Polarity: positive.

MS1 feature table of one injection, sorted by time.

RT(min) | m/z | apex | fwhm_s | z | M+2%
16.56 | 644.606 | 3.4e1 | 5 | - | -
16.56 | 630.610 | 3.2e1 | 4 | - | -
16.56 | 510.507 | 3.2e1 | 4 | - | -
16.56 | 616.579 | 3.0e1 | 9 | - | -
16.56 | 649.639 | 2.6e1 | 7 | - | -
16.56 | 663.655 | 2.5e1 | 10 | - | -
16.56 | 672.655 | 2.2e1 | 5 | - | -
16.56 | 629.569 | 1.9e1 | 5 | - | -
16.56 | 740.701 | 1.7e1 | 6 | - | -
16.56 | 659.642 | 1.5e1 | 3 | - | -
16.56 | 559.512 | 1.5e1 | 5 | - | -
16.56 | 703.684 | 1.2e1 | 4 | - | -
16.57 | 568.588 | 4.6e1 | 7 | - | -
16.57 | 619.600 | 3.3e1 | 29 | - | -
16.57 | 692.684 | 2.1e1 | 5 | - | -
16.57 | 636.640 | 4.2e1 | 4 | - | -
16.57 | 508.491 | 2.6e1 | 4 | - | -
16.57 | 537.520 | 2.0e1 | 7 | - | -
16.58 | 620.618 | 5.9e1 | 10 | - | -
16.58 | 638.660 | 3.6e1 | 13 | - | -
16.58 | 662.664 | 3.5e1 | 8 | - | -
16.58 | 593.582 | 3.1e1 | 6 | - | -
16.58 | 526.536 | 2.8e1 | 9 | - | -
16.58 | 686.659 | 2.7e1 | 6 | - | -
16.58 | 143.965 | 2.1e1 | 3 | - | -
16.58 | 217.112 | 1.8e1 | 15 | - | -
16.58 | 100.510 | 1.3e1 | 5 | - | -
16.59 | 650.651 | 3.8e1 | 5 | - | -
16.59 | 540.558 | 3.2e1 | 13 | - | -
16.59 | 643.599 | 2.5e1 | 3 | - | -
16.59 | 512.520 | 2.5e1 | 11 | - | -
16.59 | 555.576 | 1.2e1 | 4 | - | -
16.60 | 524.525 | 3.0e1 | 4 | - | -
16.60 | 598.646 | 2.0e1 | 3 | - | -
16.60 | 738.726 | 1.4e1 | 4 | - | -
16.60 | 105.963 | 1.4e1 | 7 | - | -
16.60 | 679.701 | 1.2e1 | 5 | - | -
16.60 | 710.717 | 9.0e0 | 4 | - | -
16.61 | 624.640 | 4.6e1 | 10 | - | -
16.61 | 661.632 | 2.3e1 | 5 | - | -
16.61 | 215.134 | 2.1e1 | 4 | - | -
16.61 | 102.095 | 1.8e1 | 9 | - | -
16.61 | 141.992 | 8.8e0 | 5 | - | -
16.62 | 622.638 | 4.9e1 | 9 | - | -
16.62 | 572.524 | 2.0e1 | 6 | - | -
16.62 | 521.492 | 1.8e1 | 9 | - | -
16.62 | 485.376 | 1.4e1 | 4 | - | -
16.62 | 606.606 | 4.5e1 | 3 | - | -
16.62 | 581.595 | 3.1e1 | 5 | - | -
16.62 | 589.547 | 2.8e1 | 2 | - | -
16.62 | 627.565 | 1.5e1 | 4 | - | -
16.62 | 655.603 | 1.4e1 | 4 | - | -
16.63 | 594.606 | 4.8e1 | 8 | - | -
16.63 | 610.632 | 2.9e1 | 2 | - | -
16.63 | 597.623 | 2.0e1 | 10 | - | -
16.64 | 522.508 | 2.8e1 | 5 | - | -
16.65 | 167.041 | 5.6e1 | 3 | - | -
16.65 | 436.354 | 5.2e1 | 5 | - | -
16.65 | 646.640 | 4.3e1 | 7 | - | -
16.65 | 102.131 | 4.0e1 | 26 | - | -
16.65 | 586.541 | 1.8e1 | 7 | - | -
16.65 | 628.586 | 1.7e1 | 3 | - | -
16.65 | 541.564 | 1.6e1 | 3 | - | -
16.65 | 141.001 | 1.3e1 | 6 | - | -
16.65 | 569.468 | 1.0e1 | 4 | - | -
16.66 | 618.598 | 4.2e1 | 13 | - | -
16.66 | 552.548 | 4.0e1 | 9 | - | -
16.66 | 437.358 | 2.5e1 | 4 | - | -
16.66 | 171.158 | 1.4e1 | 6 | - | -
16.67 | 582.599 | 4.4e1 | 13 | - | -
16.67 | 665.673 | 2.1e1 | 4 | - | -
16.67 | 659.630 | 1.8e1 | 7 | - | -
16.67 | 586.527 | 1.7e1 | 7 | - | -
16.67 | 669.630 | 1.3e1 | 4 | - | -
16.68 | 129.995 | 1.4e1 | 7 | - | -
16.68 | 652.664 | 3.6e1 | 5 | - | -
16.68 | 540.547 | 3.2e1 | 7 | - | -
16.68 | 642.612 | 2.2e1 | 3 | - | -
16.68 | 610.191 | 1.2e1 | 4 | - | -
16.69 | 566.577 | 5.2e1 | 6 | - | -
16.69 | 593.592 | 3.3e1 | 7 | - | -
16.69 | 560.529 | 2.9e1 | 4 | - | -
16.69 | 589.563 | 2.4e1 | 5 | - | -
16.69 | 443.345 | 1.7e1 | 3 | - | -
16.70 | 609.617 | 3.3e1 | 5 | - | -
16.70 | 577.546 | 2.6e1 | 2 | - | -
16.70 | 105.957 | 1.2e1 | 9 | - | -
16.71 | 606.602 | 5.1e1 | 9 | - | -
16.71 | 632.606 | 3.6e1 | 5 | - | -
16.71 | 568.575 | 3.5e1 | 8 | - | -
16.71 | 678.696 | 3.0e1 | 3 | - | -
16.71 | 574.540 | 2.4e1 | 5 | - | -
16.71 | 628.599 | 2.2e1 | 2 | - | -
16.71 | 570.612 | 1.8e1 | 4 | - | -
16.72 | 596.620 | 4.3e1 | 6 | - | -
16.72 | 590.572 | 3.8e1 | 5 | - | -
16.72 | 538.542 | 3.5e1 | 10 | - | -
16.72 | 669.608 | 2.1e1 | 3 | - | -
16.72 | 229.148 | 1.3e1 | 5 | - | -
16.72 | 157.091 | 1.3e1 | 5 | - | -
16.72 | 712.690 | 1.2e1 | 10 | - | -
16.72 | 740.690 | 1.1e1 | 5 | - | -
16.73 | 646.633 | 3.4e1 | 6 | - | -
16.73 | 666.674 | 3.3e1 | 6 | - | -
16.73 | 563.548 | 2.3e1 | 6 | - | -
16.73 | 615.567 | 2.2e1 | 5 | - | -
16.73 | 728.685 | 1.4e1 | 5 | - | -
16.73 | 143.964 | 1.3e1 | 3 | - | -
16.73 | 650.661 | 4.2e1 | 11 | - | -
16.73 | 591.569 | 3.1e1 | 10 | - | -
16.73 | 630.612 | 2.9e1 | 5 | - | -
16.73 | 182.197 | 2.7e1 | 4 | - | -
16.73 | 539.543 | 2.4e1 | 13 | - | -
16.73 | 184.992 | 1.8e1 | 4 | - | -
16.73 | 514.547 | 1.4e1 | 7 | - | -
16.74 | 664.665 | 2.5e1 | 5 | - | -
16.74 | 583.603 | 2.4e1 | 4 | - | -
16.74 | 512.535 | 2.0e1 | 6 | - | -
16.74 | 656.631 | 1.9e1 | 5 | - | -
16.74 | 539.529 | 1.7e1 | 5 | - | -
16.75 | 588.552 | 2.9e1 | 3 | - | -
16.75 | 526.552 | 2.5e1 | 5 | - | -
16.75 | 215.133 | 2.4e1 | 5 | - | -
16.75 | 689.688 | 2.4e1 | 2 | - | -
16.75 | 561.526 | 2.1e1 | 9 | - | -
16.75 | 399.323 | 1.2e1 | 4 | - | -
16.76 | 652.672 | 2.9e1 | 7 | - | -
16.76 | 577.562 | 2.9e1 | 3 | - | -
16.76 | 690.679 | 2.3e1 | 5 | - | -
16.76 | 668.635 | 2.3e1 | 3 | - | -
16.76 | 547.496 | 2.2e1 | 5 | - | -
16.76 | 598.637 | 2.1e1 | 7 | - | -
16.76 | 747.748 | 1.0e1 | 5 | - | -
16.77 | 596.609 | 5.0e1 | 9 | - | -
16.77 | 607.594 | 3.6e1 | 15 | - | -
16.77 | 621.620 | 3.3e1 | 6 | - | -
16.77 | 603.563 | 3.0e1 | 5 | - | -
16.77 | 553.556 | 2.4e1 | 5 | - | -
16.77 | 508.495 | 1.9e1 | 4 | - | -
16.77 | 543.587 | 1.1e1 | 5 | - | -
16.77 | 927.283 | 1.0e1 | 4 | - | -
16.77 | 129.991 | 9.7e0 | 5 | - | -
16.78 | 636.649 | 5.0e1 | 12 | - | -
16.78 | 273.178 | 3.5e1 | 5 | - | -
16.78 | 581.585 | 3.3e1 | 4 | - | -
16.78 | 111.024 | 3.0e1 | 5 | - | -
16.78 | 548.525 | 2.9e1 | 7 | - | -
16.78 | 660.657 | 2.9e1 | 5 | - | -
16.78 | 589.549 | 2.5e1 | 4 | - | -
16.78 | 586.538 | 2.1e1 | 5 | - | -
16.78 | 772.771 | 1.2e1 | 4 | - | -
16.78 | 499.507 | 8.1e0 | 6 | - | -
16.79 | 620.614 | 4.7e1 | 5 | - | -
16.79 | 414.284 | 4.3e1 | 4 | - | -
16.79 | 690.698 | 2.8e1 | 4 | - | -
16.79 | 509.498 | 1.4e1 | 7 | - | -
16.79 | 171.158 | 8.3e0 | 5 | - | -
16.79 | 184.988 | 8.2e0 | 3 | - | -
16.79 | 562.540 | 3.7e1 | 4 | - | -
16.79 | 624.628 | 3.1e1 | 3 | - | -
16.79 | 616.580 | 2.9e1 | 3 | - | -
16.79 | 658.647 | 2.5e1 | 4 | - | -
16.79 | 672.638 | 2.2e1 | 6 | - | -
16.79 | 570.584 | 1.5e1 | 4 | - | -
16.80 | 594.604 | 5.2e1 | 12 | - | -
16.80 | 537.182 | 3.9e1 | 7 | - | -
16.80 | 338.356 | 3.7e1 | 5 | - | -
16.80 | 538.176 | 3.4e1 | 4 | - | -
16.80 | 579.557 | 3.4e1 | 3 | - | -
16.80 | 605.584 | 3.2e1 | 9 | - | -
16.80 | 279.163 | 1.5e1 | 4 | - | -
16.80 | 559.479 | 1.2e1 | 5 | - | -
16.80 | 803.539 | 9.5e0 | 5 | - | -
16.81 | 633.608 | 3.1e1 | 6 | - | -
16.81 | 686.668 | 2.3e1 | 3 | - | -
16.81 | 653.582 | 1.4e1 | 5 | - | -
16.81 | 437.348 | 8.1e0 | 5 | - | -
16.82 | 560.522 | 2.6e1 | 5 | - | -
16.82 | 637.635 | 2.4e1 | 4 | - | -
16.82 | 718.715 | 2.1e1 | 4 | - | -
16.82 | 572.513 | 1.9e1 | 5 | - | -
16.82 | 250.189 | 1.4e1 | 4 | - | -
16.83 | 593.578 | 3.4e1 | 5 | - | -
16.83 | 664.673 | 3.4e1 | 6 | - | -
16.83 | 631.605 | 2.8e1 | 7 | - | -
16.83 | 496.486 | 2.0e1 | 4 | - | -
16.84 | 525.523 | 1.9e1 | 3 | - | -
16.84 | 643.617 | 1.8e1 | 4 | - | -
16.84 | 667.695 | 1.4e1 | 4 | - | -
16.84 | 129.995 | 1.1e1 | 5 | - | -
16.84 | 602.577 | 3.1e1 | 7 | - | -
16.84 | 625.662 | 1.7e1 | 14 | - | -
16.84 | 727.630 | 1.0e1 | 4 | - | -
16.84 | 529.444 | 9.1e0 | 6 | - | -
16.85 | 636.646 | 5.4e1 | 9 | - | -
16.85 | 273.172 | 3.9e1 | 7 | - | -
16.85 | 630.591 | 3.4e1 | 5 | - | -
16.85 | 182.195 | 3.1e1 | 7 | - | -
16.85 | 536.178 | 2.9e1 | 4 | - | -
16.85 | 526.534 | 2.7e1 | 5 | - | -
16.85 | 498.511 | 1.6e1 | 5 | - | -
16.85 | 572.543 | 1.1e1 | 5 | - | -
16.85 | 711.640 | 8.3e0 | 4 | - | -
16.86 | 608.608 | 5.5e1 | 10 | - | -
16.86 | 582.602 | 4.4e1 | 6 | - | -
16.86 | 610.637 | 3.8e1 | 7 | - | -
16.86 | 527.545 | 1.2e1 | 6 | - | -
16.87 | 538.534 | 3.7e1 | 3 | - | -
16.87 | 595.598 | 3.0e1 | 4 | - | -
16.87 | 414.277 | 3.0e1 | 5 | - | -
16.87 | 567.578 | 3.0e1 | 7 | - | -
16.87 | 536.519 | 2.7e1 | 4 | - | -
16.87 | 494.477 | 2.0e1 | 5 | - | -
16.87 | 651.556 | 1.7e1 | 4 | - | -
16.87 | 537.519 | 1.6e1 | 6 | - | -
16.87 | 407.338 | 1.2e1 | 6 | - | -
16.88 | 638.662 | 3.5e1 | 4 | - | -
16.88 | 540.551 | 2.8e1 | 5 | - | -
16.88 | 577.566 | 2.2e1 | 5 | - | -
16.88 | 682.620 | 1.4e1 | 5 | - | -
16.88 | 157.091 | 1.2e1 | 5 | - | -
16.89 | 580.588 | 5.1e1 | 4 | - | -
16.89 | 634.633 | 4.5e1 | 8 | - | -
16.89 | 607.604 | 3.4e1 | 7 | - | -
16.89 | 524.518 | 2.7e1 | 7 | - | -
16.89 | 569.593 | 1.9e1 | 5 | - | -
16.89 | 587.531 | 1.7e1 | 5 | - | -
16.89 | 158.976 | 1.4e1 | 6 | - | -
16.90 | 552.557 | 3.9e1 | 8 | - | -
16.90 | 562.539 | 3.5e1 | 3 | - | -
16.90 | 565.556 | 2.8e1 | 5 | - | -
16.90 | 600.553 | 2.2e1 | 3 | - | -
16.90 | 645.599 | 2.0e1 | 3 | - | -
16.90 | 514.538 | 1.9e1 | 5 | - | -
16.90 | 507.462 | 1.2e1 | 6 | - | -
16.90 | 594.612 | 5.3e1 | 7 | - | -
16.90 | 604.582 | 4.8e1 | 14 | - | -
16.90 | 618.609 | 4.4e1 | 5 | - | -
16.90 | 536.534 | 3.4e1 | 4 | - | -
16.90 | 624.649 | 3.3e1 | 5 | - | -
16.90 | 609.617 | 2.6e1 | 5 | - | -
16.90 | 688.672 | 2.5e1 | 5 | - | -
16.90 | 698.657 | 1.5e1 | 5 | - | -
16.90 | 542.576 | 1.3e1 | 6 | - | -
16.91 | 592.582 | 5.7e1 | 7 | - | -
16.91 | 580.593 | 5.2e1 | 6 | - | -
16.91 | 622.639 | 4.2e1 | 11 | - | -
16.91 | 623.624 | 3.2e1 | 5 | - | -
16.91 | 657.610 | 1.9e1 | 4 | - | -
16.91 | 359.251 | 1.3e1 | 3 | - | -
16.92 | 616.590 | 3.7e1 | 6 | - | -
16.92 | 615.564 | 2.0e1 | 4 | - | -
16.92 | 170.104 | 1.5e1 | 5 | - | -
16.92 | 494.487 | 1.3e1 | 4 | - | -
16.92 | 506.481 | 1.2e1 | 5 | - | -
16.93 | 605.592 | 3.3e1 | 5 | - | -
16.93 | 630.608 | 3.2e1 | 4 | - | -
16.93 | 537.530 | 2.4e1 | 4 | - | -
16.93 | 105.960 | 1.0e1 | 6 | - | -
16.94 | 606.605 | 4.6e1 | 6 | - | -
16.94 | 111.021 | 1.9e1 | 3 | - | -
16.94 | 526.454 | 1.7e1 | 4 | - | -
16.94 | 512.521 | 1.6e1 | 4 | - | -
16.94 | 527.541 | 1.0e1 | 3 | - | -
16.95 | 664.709 | 1.9e1 | 3 | - | -
16.95 | 570.483 | 1.8e1 | 7 | - | -
16.95 | 486.265 | 1.5e1 | 8 | - | -
16.95 | 129.992 | 1.2e1 | 4 | - | -
16.96 | 229.208 | 4.0e1 | 4 | - | -
16.96 | 339.795 | 3.5e1 | 5 | - | -
16.96 | 487.382 | 1.9e1 | 3 | - | -
16.96 | 599.553 | 1.5e1 | 5 | - | -
16.97 | 410.342 | 1.4e1 | 4 | - | -
16.98 | 340.036 | 4.6e1 | 4 | - | -
16.98 | 323.325 | 2.7e1 | 4 | - | -
16.98 | 149.140 | 1.3e1 | 4 | - | -
16.99 | 352.336 | 4.3e1 | 3 | - | -
16.99 | 420.299 | 1.5e1 | 4 | - | -
16.99 | 342.804 | 1.5e1 | 4 | - | -
16.99 | 927.257 | 9.1e0 | 8 | - | -
17.00 | 268.275 | 4.4e1 | 3 | - | -
17.00 | 198.192 | 3.9e1 | 5 | - | -
17.00 | 242.221 | 3.5e1 | 4 | - | -
17.00 | 221.186 | 2.7e1 | 5 | - | -
17.00 | 184.180 | 1.6e1 | 4 | - | -
17.00 | 676.260 | 1.2e1 | 4 | - | -
17.01 | 211.178 | 5.7e1 | 3 | - | -
17.01 | 379.377 | 1.7e1 | 4 | - | -
17.01 | 251.192 | 5.0e1 | 7 | - | -
17.02 | 648.647 | 4.2e1 | 9 | - | -
17.02 | 597.506 | 1.7e1 | 4 | - | -
17.02 | 301.168 | 1.1e1 | 4 | - | -
17.02 | 611.503 | 1.0e1 | 5 | - | -
17.03 | 548.523 | 3.6e1 | 3 | - | -
17.03 | 102.095 | 2.2e1 | 13 | - | -
17.04 | 391.293 | 3.5e1 | 3 | - | -
17.04 | 672.635 | 2.5e1 | 4 | - | -
17.05 | 638.653 | 4.6e1 | 3 | - | -
17.05 | 413.280 | 4.6e1 | 3 | - | -
17.05 | 644.621 | 4.1e1 | 9 | - | -
17.05 | 704.705 | 2.4e1 | 5 | - | -
17.06 | 614.552 | 4.3e1 | 3 | - | -
17.06 | 706.725 | 3.0e1 | 5 | - | -
17.06 | 657.612 | 2.5e1 | 3 | - | -
17.06 | 547.502 | 2.3e1 | 5 | - | -
17.06 | 526.445 | 1.7e1 | 5 | - | -
17.06 | 617.596 | 3.1e1 | 6 | - | -
17.06 | 574.538 | 2.9e1 | 4 | - | -
17.06 | 689.655 | 2.9e1 | 4 | - | -
17.06 | 539.542 | 2.8e1 | 4 | - | -
17.07 | 636.645 | 5.9e1 | 5 | - | -
17.07 | 619.598 | 5.2e1 | 4 | - | -
17.07 | 538.536 | 4.3e1 | 6 | - | -
17.07 | 670.629 | 2.4e1 | 8 | - | -
17.07 | 368.395 | 1.7e1 | 5 | - | -
17.07 | 478.453 | 1.3e1 | 5 | - | -
17.07 | 685.651 | 1.2e1 | 4 | - | -
17.07 | 149.028 | 1.2e1 | 4 | - | -
17.08 | 620.622 | 5.6e1 | 7 | - | -
17.08 | 664.673 | 4.2e1 | 7 | - | -
17.08 | 648.640 | 4.2e1 | 4 | - | -
17.08 | 663.666 | 3.3e1 | 5 | - | -
17.08 | 589.545 | 3.0e1 | 4 | - | -
17.08 | 633.621 | 2.9e1 | 8 | - | -
17.09 | 273.174 | 4.5e1 | 7 | - | -
17.09 | 588.554 | 4.3e1 | 10 | - | -
17.09 | 690.685 | 3.9e1 | 6 | - | -
17.09 | 577.546 | 3.6e1 | 4 | - | -
17.09 | 510.509 | 3.5e1 | 6 | - | -
17.09 | 391.299 | 3.3e1 | 7 | - | -
17.09 | 669.621 | 1.7e1 | 4 | - | -
17.09 | 509.490 | 1.6e1 | 4 | - | -
17.09 | 514.557 | 1.3e1 | 4 | - | -
17.10 | 709.537 | 5.8e1 | 3 | - | -
17.10 | 607.598 | 4.7e1 | 6 | - | -
17.10 | 443.340 | 3.7e1 | 4 | - | -
17.10 | 565.557 | 2.6e1 | 3 | - | -
17.10 | 103.961 | 2.3e1 | 28 | - | -
17.10 | 217.111 | 2.1e1 | 9 | - | -
17.10 | 541.546 | 1.6e1 | 6 | - | -
17.11 | 743.522 | 5.2e1 | 5 | - | -
17.11 | 623.632 | 5.0e1 | 11 | - | -
17.11 | 591.582 | 4.6e1 | 5 | - | -
17.11 | 595.598 | 4.2e1 | 5 | - | -
17.11 | 492.465 | 1.6e1 | 5 | - | -
17.12 | 610.615 | 5.4e1 | 3 | - | -
17.12 | 566.576 | 5.3e1 | 7 | - | -
17.12 | 694.514 | 5.0e1 | 7 | - | -
17.12 | 527.556 | 1.2e1 | 6 | - | -
17.12 | 718.736 | 2.4e1 | 7 | - | -
17.12 | 710.551 | 1.7e1 | 4 | - | -
17.12 | 639.553 | 1.5e1 | 3 | - | -
17.12 | 466.452 | 1.2e1 | 7 | - | -
17.13 | 591.571 | 4.3e1 | 8 | - | -
17.13 | 635.642 | 4.2e1 | 4 | - | -
17.13 | 526.533 | 4.1e1 | 5 | - | -
17.13 | 680.494 | 2.2e1 | 6 | - | -
17.13 | 730.722 | 2.1e1 | 6 | - | -
17.14 | 524.523 | 4.7e1 | 9 | 1 | -
17.14 | 553.544 | 3.6e1 | 6 | - | -
17.14 | 684.215 | 3.1e1 | 7 | - | -
17.14 | 682.645 | 2.7e1 | 4 | - | -
17.14 | 667.688 | 2.1e1 | 5 | - | -
17.14 | 715.691 | 2.0e1 | 7 | - | -
17.14 | 506.478 | 1.9e1 | 9 | - | -
17.14 | 686.207 | 1.9e1 | 7 | - | -
17.14 | 490.446 | 1.5e1 | 5 | - | -
17.15 | 638.659 | 5.2e1 | 4 | - | -
17.15 | 593.580 | 4.3e1 | 5 | - | -
17.15 | 182.195 | 3.7e1 | 13 | - | -
17.15 | 685.215 | 2.8e1 | 5 | - | -
17.15 | 547.507 | 2.8e1 | 5 | - | -
17.15 | 613.556 | 2.6e1 | 6 | - | -
17.15 | 496.495 | 2.6e1 | 5 | - | -
17.15 | 561.530 | 2.6e1 | 3 | - | -
17.15 | 531.400 | 2.0e1 | 3 | - | -
17.15 | 355.293 | 1.9e1 | 5 | - | -
17.16 | 605.582 | 3.6e1 | 3 | - | -
17.16 | 508.488 | 2.6e1 | 6 | - | -
17.16 | 643.591 | 2.5e1 | 4 | - | -
17.16 | 250.192 | 2.1e1 | 5 | - | -
17.16 | 653.565 | 1.3e1 | 5 | - | -
17.16 | 170.103 | 1.2e1 | 10 | - | -
17.17 | 550.544 | 5.7e1 | 12 | - | -
17.17 | 688.669 | 4.7e1 | 9 | - | -
17.17 | 588.550 | 4.1e1 | 5 | - | -
17.17 | 704.701 | 3.3e1 | 5 | - | -
17.17 | 553.562 | 3.3e1 | 15 | - | -
17.17 | 441.307 | 3.1e1 | 9 | - | -
17.17 | 677.678 | 2.9e1 | 6 | - | -
17.17 | 599.531 | 2.6e1 | 11 | - | -
17.17 | 498.505 | 2.3e1 | 6 | - | -
17.17 | 129.995 | 2.3e1 | 9 | - | -
17.17 | 226.956 | 2.3e1 | 9 | - | -
17.17 | 574.546 | 4.6e1 | 6 | - | -
17.17 | 603.577 | 3.4e1 | 5 | - | -
17.17 | 684.637 | 3.1e1 | 8 | - | -
17.17 | 575.535 | 2.8e1 | 6 | - | -
17.17 | 507.478 | 2.1e1 | 10 | - | -
17.17 | 545.494 | 2.0e1 | 4 | - | -
